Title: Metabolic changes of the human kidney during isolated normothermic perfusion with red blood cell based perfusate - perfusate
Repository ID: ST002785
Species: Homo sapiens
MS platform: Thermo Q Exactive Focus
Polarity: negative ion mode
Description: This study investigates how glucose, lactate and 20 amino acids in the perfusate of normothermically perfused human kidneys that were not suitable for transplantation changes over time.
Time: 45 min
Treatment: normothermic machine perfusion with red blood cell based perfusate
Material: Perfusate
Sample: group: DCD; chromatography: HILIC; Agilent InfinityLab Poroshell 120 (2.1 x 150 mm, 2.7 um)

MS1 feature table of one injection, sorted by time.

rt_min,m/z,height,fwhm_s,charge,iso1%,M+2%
3.02,357.113,4.2e4,22,-,-,-
3.07,174.059,7.3e4,45,-,-,-
3.07,214.021,3.6e4,26,-,-,-
3.08,226.004,4.4e4,65,-,-,-
3.11,344.051,4.2e4,23,-,-,-
3.11,317.124,3.4e4,29,-,-,-
3.11,156.944,5.1e4,47,-,-,-
3.13,232.801,3.5e4,8,-,-,-
3.14,209.934,5.9e4,56,-,-,-
3.16,187.002,1.8e5,26,-,-,-
3.16,135.074,4.6e4,7,-,-,-
3.16,192.989,3.3e4,30,-,-,-
3.17,169.007,7.9e4,85,-,-,-
3.17,134.989,5.4e4,8,-,-,-
3.18,303.979,9.5e4,33,-,-,-
3.19,195.049,7.3e4,23,-,-,-
3.20,277.014,1.6e5,26,-,-,-
3.20,150.056,7.7e4,25,-,-,-
3.20,152.002,3.8e4,38,-,-,-
3.21,257.939,1.5e5,121,-,-,-
3.21,283.051,5.1e4,23,-,-,-
3.21,166.018,3.3e4,35,-,-,-
3.21,136.028,2.5e5,26,-,-,-
3.21,188.999,6.2e4,24,-,-,-
3.21,463.987,3.2e4,25,-,-,-
3.22,279.011,1.6e5,25,-,-,-
3.23,498.990,4.2e4,16,-,-,-
3.23,198.026,4.1e4,24,-,-,-
3.23,319.240,4.0e4,58,-,-,-
3.23,695.996,3.8e4,5,-,-,-
3.23,839.997,3.5e4,29,-,-,-
3.24,92.025,2.9e5,26,-,-,-
3.24,152.023,7.6e4,26,-,-,-
3.24,174.008,1.1e5,28,-,-,-
3.24,135.073,5.6e4,15,-,-,-
3.24,324.944,4.2e4,55,-,-,-
3.24,213.017,3.9e4,18,-,-,-
3.24,838.665,3.2e4,34,-,-,-
3.26,944.004,3.8e4,3,1,72,-
3.26,144.045,3.3e4,29,-,-,-
3.27,165.055,1.1e5,32,-,-,-
3.27,305.976,4.9e4,25,-,-,-
3.27,411.982,3.4e4,22,-,-,-
3.29,356.982,7.6e4,31,-,-,-
3.29,311.911,4.4e4,28,-,-,-
3.29,210.931,2.2e5,55,-,-,-
3.30,134.989,5.2e4,15,-,-,-
3.30,172.005,7.5e4,28,-,-,-
3.30,167.834,6.8e4,53,-,-,-
3.30,134.990,4.6e4,13,-,-,-
3.30,252.973,3.4e4,30,-,-,-
3.31,254.938,1.8e5,46,-,-,-
3.31,409.986,5.4e4,23,-,-,-
3.31,199.954,4.6e4,40,-,-,-
3.31,466.983,4.5e4,35,-,-,-
3.32,460.992,9.8e4,23,-,-,-
3.32,110.917,9.5e4,45,-,-,-
3.32,357.981,4.4e4,13,-,-,-
3.32,434.892,3.2e4,32,-,-,-
3.32,464.986,9.4e4,36,-,-,-
3.32,253.019,5.9e4,23,-,-,-
3.32,180.855,5.2e4,93,-,-,-
3.32,234.931,5.1e4,35,-,-,-
3.33,458.994,3.4e4,25,-,-,-
3.33,517.989,3.3e4,24,-,-,-
3.33,197.958,1.1e5,39,-,-,-
3.33,200.931,1.1e5,91,-,-,-
3.33,354.985,7.9e4,20,-,-,-
3.33,280.937,6.5e4,57,-,-,-
3.33,331.479,5.6e4,24,-,-,-
3.33,499.655,3.7e4,20,-,-,-
3.34,248.979,1.4e5,35,-,-,-
3.35,116.004,2.0e5,94,-,-,-
3.35,94.990,1.2e5,46,-,-,-
3.35,299.985,6.3e4,26,-,-,-
3.35,106.923,2.7e5,45,-,-,-
3.36,91.967,1.3e5,41,-,-,-
3.36,135.073,4.9e4,13,-,-,-
3.36,462.989,1.3e5,38,-,-,-
3.36,312.908,1.3e5,39,-,-,-
3.36,185.022,1.2e5,42,-,-,-
3.36,188.035,6.5e4,28,-,-,-
3.36,314.905,5.9e4,41,-,-,-
3.36,497.659,3.8e4,11,-,-,-
3.37,96.922,1.5e5,108,-,-,-
3.37,301.982,1.1e5,37,-,-,-
3.37,331.918,1.1e5,42,-,-,-
3.37,281.008,5.7e4,23,-,-,-
3.37,99.925,3.5e4,67,-,-,-
3.37,200.951,3.3e4,40,-,-,-
3.38,178.949,6.1e4,40,-,-,-
3.39,108.920,3.0e5,40,-,-,-
3.39,199.970,1.7e5,38,-,-,-
3.39,836.669,3.9e4,13,3,79,-
3.39,74.940,2.6e5,50,-,-,-
3.39,258.921,6.8e4,35,-,-,-
3.40,127.943,1.8e5,43,-,-,-
3.40,253.941,8.7e4,45,-,-,-
3.40,327.485,5.7e4,20,-,-,-
3.40,313.908,3.9e4,33,-,-,-
